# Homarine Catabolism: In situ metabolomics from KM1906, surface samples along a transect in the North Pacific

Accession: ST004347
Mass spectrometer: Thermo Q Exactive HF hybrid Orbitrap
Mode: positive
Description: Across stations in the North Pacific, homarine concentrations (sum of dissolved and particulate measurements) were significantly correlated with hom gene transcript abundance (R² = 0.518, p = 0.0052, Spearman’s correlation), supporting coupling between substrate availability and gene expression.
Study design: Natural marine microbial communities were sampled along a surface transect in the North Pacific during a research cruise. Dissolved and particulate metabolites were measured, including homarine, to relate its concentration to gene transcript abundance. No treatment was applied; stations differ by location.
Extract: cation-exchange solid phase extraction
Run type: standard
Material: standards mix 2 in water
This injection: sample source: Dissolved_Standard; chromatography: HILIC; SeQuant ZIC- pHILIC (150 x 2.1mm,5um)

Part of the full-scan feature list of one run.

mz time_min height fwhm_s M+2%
128.954 8.63 3.0e5 19 -
218.150 8.65 5.1e5 19 -
160.097 8.66 1.1e8 19 1
102.092 8.66 2.3e5 62 -
228.105 8.66 2.0e5 35 -
118.087 8.68 1.4e6 437 -
245.083 8.69 1.9e5 44 -
106.087 8.74 2.0e5 93 -
244.079 8.75 2.1e6 50 -
146.081 8.75 1.9e5 20 -
86.061 8.85 4.6e5 104 -
199.997 8.92 3.6e5 22 -
232.118 8.94 3.6e6 15 1
178.015 8.95 8.7e5 19 5
138.022 8.95 8.2e5 21 -
88.076 8.95 4.1e5 81 -
156.033 8.97 5.1e6 19 -
121.032 8.98 7.6e5 3 -
139.050 8.98 4.1e5 4 -
268.104 8.98 4.0e5 4 -
137.046 8.98 3.8e5 4 -
126.066 8.98 3.3e5 4 -
252.109 8.98 2.3e5 4 -
206.139 8.98 1.9e5 4 -
306.081 9.13 3.4e6 22 -
347.108 9.13 2.1e5 20 -
322.055 9.14 4.3e5 21 -
589.173 9.14 2.7e5 15 -
61.040 9.17 3.9e5 149 -
135.030 9.17 2.3e5 18 -
62.061 9.19 8.0e5 130 -
284.099 9.22 1.2e7 19 1
152.057 9.22 9.2e6 20 -
212.095 9.26 7.9e6 47 -
194.085 9.26 5.9e5 130 -
114.092 9.26 5.2e5 69 -
479.094 9.26 3.9e5 20 -
567.191 9.26 1.9e5 13 -
457.112 9.28 3.3e6 20 4
104.071 9.31 4.5e6 197 -
86.061 9.31 5.5e5 26 -
786.165 9.38 2.9e6 17 8
85.029 9.38 3.3e5 13 -
262.129 9.40 8.7e7 23 1
87.045 9.40 5.6e5 14 -
808.147 9.40 4.0e5 15 -
238.129 9.40 2.0e5 10 -
266.160 9.41 7.2e5 12 -
124.087 9.41 5.6e5 59 -
206.103 9.41 5.6e5 13 -
339.346 9.41 3.2e5 148 -
145.986 9.41 2.8e5 896 -
134.081 9.41 2.3e5 13 -
189.076 9.41 2.3e5 10 -
243.084 9.44 1.3e6 14 -
143.527 9.47 3.1e5 16 -
101.071 9.50 2.8e5 21 -
143.172 9.50 2.0e5 15 -
143.082 9.53 3.8e8 18 -
201.135 9.53 3.7e5 15 -
132.102 9.55 7.5e7 17 -
97.077 9.55 5.3e6 18 -
133.105 9.55 5.1e6 17 -
83.061 9.55 9.1e5 73 -
128.954 9.55 5.0e5 21 -
68.050 9.55 3.2e5 17 -
142.638 9.55 3.2e5 14 -
194.118 9.55 3.1e5 172 -
207.069 9.55 2.6e5 21 -
89.108 9.55 2.1e5 135 -
144.079 9.56 2.7e6 18 -
98.084 9.56 2.0e5 17 -
451.116 9.58 2.1e5 18 -
211.094 9.59 2.1e5 13 -
60.045 9.61 7.0e5 76 -
159.077 9.70 2.1e5 17 -
447.159 9.75 2.8e6 20 4
425.177 9.75 2.7e6 25 -
431.185 9.75 3.2e5 20 -
306.118 9.75 2.3e5 13 -
162.113 9.76 6.9e6 17 -
594.155 9.79 2.0e5 13 -
135.048 9.81 8.4e7 18 5
218.139 9.81 4.4e5 23 -
63.027 9.81 3.5e5 14 -
249.035 9.81 2.1e5 18 -
136.047 9.82 6.7e5 17 -
407.166 9.82 2.1e5 61 -
651.223 9.84 8.6e5 15 -
263.112 9.84 4.3e5 20 -
105.074 9.84 2.3e5 150 -
234.077 9.85 7.9e5 34 -
438.141 9.85 4.3e5 19 -
241.130 9.91 1.9e7 18 1
277.090 9.91 1.3e7 23 -
126.022 9.91 4.7e6 20 4
250.129 9.91 1.3e6 17 -
255.108 9.91 8.2e5 17 -
431.116 9.91 8.1e5 14 -
243.027 9.91 7.8e5 18 -
